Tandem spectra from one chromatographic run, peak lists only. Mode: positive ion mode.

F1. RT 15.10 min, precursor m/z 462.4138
351.2108;33%  195.1201;38%  158.9645;23%  155.0375;22%  151.0955;26%  134.0928;27%
133.0869;100%  111.1174;28%  109.1002;28%  97.1030;34%

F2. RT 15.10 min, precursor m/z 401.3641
399.3127;66%  399.2769;25%  358.2213;21%  311.2923;46%  284.2627;36%  283.2603;100%
175.9993;18%  129.9976;41%  121.0621;27%  97.0966;17%

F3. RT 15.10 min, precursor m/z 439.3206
437.3521;17%  437.1959;100%  315.1133;13%  303.1204;11%  301.2824;10%  198.1866;12%
163.0810;9%  153.1567;14%  113.1297;9%  109.0969;9%

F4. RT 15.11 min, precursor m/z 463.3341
463.3319;100%  461.3028;33%  406.2345;7%  359.2107;7%  352.2149;7%  351.2135;31%
304.1636;10%  133.0875;8%  120.0859;8%  119.0838;44%

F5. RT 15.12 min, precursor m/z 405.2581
405.2602;100%  403.2432;2%  391.2318;2%  390.2251;3%  293.1316;5%  197.1166;2%
196.1089;18%  182.0468;3%  119.0826;6%  107.0845;2%

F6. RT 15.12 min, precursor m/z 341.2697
341.2686;100%  339.2793;67%  267.1982;18%  257.2623;19%  145.1017;14%  135.0985;12%
134.0952;36%  109.1015;17%  106.0676;12%  97.1037;17%

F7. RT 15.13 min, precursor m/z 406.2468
391.2285;8%  336.2580;7%  333.1552;7%  306.3062;7%  293.1354;23%  196.1111;100%
155.0644;15%  133.0278;8%  129.9924;8%  119.0852;23%

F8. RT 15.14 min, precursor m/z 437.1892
437.1909;100%  421.2332;5%  391.2799;4%  343.9922;4%  303.1212;9%  261.0472;4%
198.1237;4%  196.0699;4%  139.0683;4%  112.0525;4%

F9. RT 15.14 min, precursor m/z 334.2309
332.2160;33%  266.1884;19%  240.2680;26%  219.2107;23%  212.2466;18%  197.1193;15%
174.1587;16%  135.1004;13%  129.9848;26%  119.0861;100%

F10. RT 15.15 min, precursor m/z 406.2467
404.2821;13%  390.2351;9%  293.1304;35%  232.0891;10%  197.1292;13%  197.1070;9%
196.1096;100%  133.0840;7%  119.0842;30%  118.9740;8%

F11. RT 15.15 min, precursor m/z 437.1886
435.2557;91%  346.2791;44%  314.1574;44%  303.1165;100%  253.9800;42%  221.9697;46%
195.0868;42%  172.1190;40%  157.0196;41%  111.0071;40%

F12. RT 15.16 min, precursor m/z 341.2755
339.3417;36%  339.2872;100%  270.1072;33%  268.1973;29%  135.0947;47%  118.9688;30%
111.1134;33%  107.0868;29%  97.1031;32%  95.0840;36%

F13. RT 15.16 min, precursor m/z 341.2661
341.2708;100%  339.3045;32%  339.2803;32%  339.2412;11%  251.2421;10%  230.2528;16%
165.1631;13%  134.0985;20%  123.1179;17%  96.0892;14%

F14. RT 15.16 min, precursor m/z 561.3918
561.3958;100%  559.5702;2%  559.5154;1%  559.4213;5%  559.3502;2%  559.2903;1%
395.7544;1%  318.2426;1%  226.9492;1%  129.9862;2%

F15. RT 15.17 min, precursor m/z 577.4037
577.4102;100%  575.4662;9%  575.4088;44%  574.4462;9%  277.2128;24%  233.1850;15%
177.1050;10%  165.0878;15%  133.0838;13%  121.0639;9%

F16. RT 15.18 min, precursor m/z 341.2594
341.2639;100%  339.2907;32%  297.2882;12%  215.0331;17%  189.0800;12%  184.8930;14%
175.9549;14%  114.0906;22%  107.0839;17%  95.0921;12%

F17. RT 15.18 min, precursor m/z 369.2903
325.3297;23%  324.3230;100%  283.2660;15%  232.0892;16%  158.0970;18%  134.0991;13%
132.9873;12%  123.1194;14%  97.0687;11%  96.9199;13%

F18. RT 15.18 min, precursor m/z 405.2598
405.2597;100%  294.1501;2%  293.1345;4%  204.0495;2%  200.1107;2%  196.1088;10%
142.0662;2%  135.0030;3%  119.0891;3%  112.0463;2%

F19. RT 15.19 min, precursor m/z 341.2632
341.2677;100%  339.2871;29%  257.2595;20%  172.1628;14%  156.1409;15%  122.1023;14%
118.9682;18%  117.1043;19%  108.0941;14%  97.1005;13%

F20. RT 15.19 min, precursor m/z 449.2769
447.3429;100%  447.2446;41%  435.3696;31%  303.2481;29%  285.2868;19%  283.1695;20%
243.9427;27%  226.9512;38%  194.1149;18%  167.9940;56%

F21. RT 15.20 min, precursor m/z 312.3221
312.3253;100%  270.2738;11%  176.1207;5%  149.1304;5%  143.1075;5%  130.1133;5%
125.1328;7%  114.0893;7%  112.1080;5%  102.0900;9%

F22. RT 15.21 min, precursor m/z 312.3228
312.3227;100%  270.2761;15%  201.9941;8%  158.1042;10%  144.9811;8%  135.0424;13%
121.1019;13%  114.0935;8%  102.0912;12%  95.0504;9%

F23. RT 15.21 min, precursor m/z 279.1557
149.0266;28%  135.1186;22%  121.1005;35%  111.0790;18%  109.1007;36%  107.0836;19%
100.0754;26%  97.1013;64%  97.0655;42%  95.0853;100%

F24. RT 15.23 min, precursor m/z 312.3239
296.3565;59%  135.1099;80%  131.0685;58%  119.0848;63%  117.1260;72%  111.0787;81%
108.0781;61%  102.0874;100%  97.0998;82%  95.0864;95%

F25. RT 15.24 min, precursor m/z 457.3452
457.3481;100%  455.4426;1%  455.3712;5%  414.2820;1%  329.1057;1%  227.2093;1%
214.1617;2%  158.9676;1%  129.9860;1%  118.9674;1%

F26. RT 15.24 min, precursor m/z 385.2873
385.2907;100%  383.3069;2%  318.2447;3%  294.3260;2%  215.1631;6%  214.1592;29%
199.1322;4%  184.1111;3%  172.1115;2%  116.0511;2%

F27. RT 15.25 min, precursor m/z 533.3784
533.3807;100%  531.3920;51%  361.7901;14%  277.2163;26%  233.1950;21%  209.1222;15%
177.1071;17%  165.0913;13%  133.0870;61%  121.0637;20%

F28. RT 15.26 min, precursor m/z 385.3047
355.2158;7%  318.2312;12%  294.3111;8%  215.1668;13%  214.1578;100%  201.9424;11%
181.2289;9%  172.1141;24%  129.9928;8%  116.0512;29%

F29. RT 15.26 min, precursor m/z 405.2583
405.2599;100%  403.2646;2%  336.2865;1%  333.1784;1%  293.1406;4%  284.2835;2%
196.1130;8%  155.0704;1%  135.0056;1%  119.0835;4%

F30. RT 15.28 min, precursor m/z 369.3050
325.3323;23%  324.3204;100%  283.2685;33%  180.1550;19%  158.0890;30%  132.9935;17%
129.0627;17%  110.0949;16%  102.0879;22%  95.0882;20%

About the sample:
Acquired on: compact
Preparation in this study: Cultures grown on Cheese Curd Agar, extracted with acetonitrile, analysed by LC-MS/MS on a Bruker compact instrument.
Run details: method: LC-MS/MS, Bruker compact; extract: acetonitrile; medium: Cheese Curd Agar; run type: medium control
Title: 20200304 WT laeA P.solitum extracts
Tags: fungi, laeA
MassIVE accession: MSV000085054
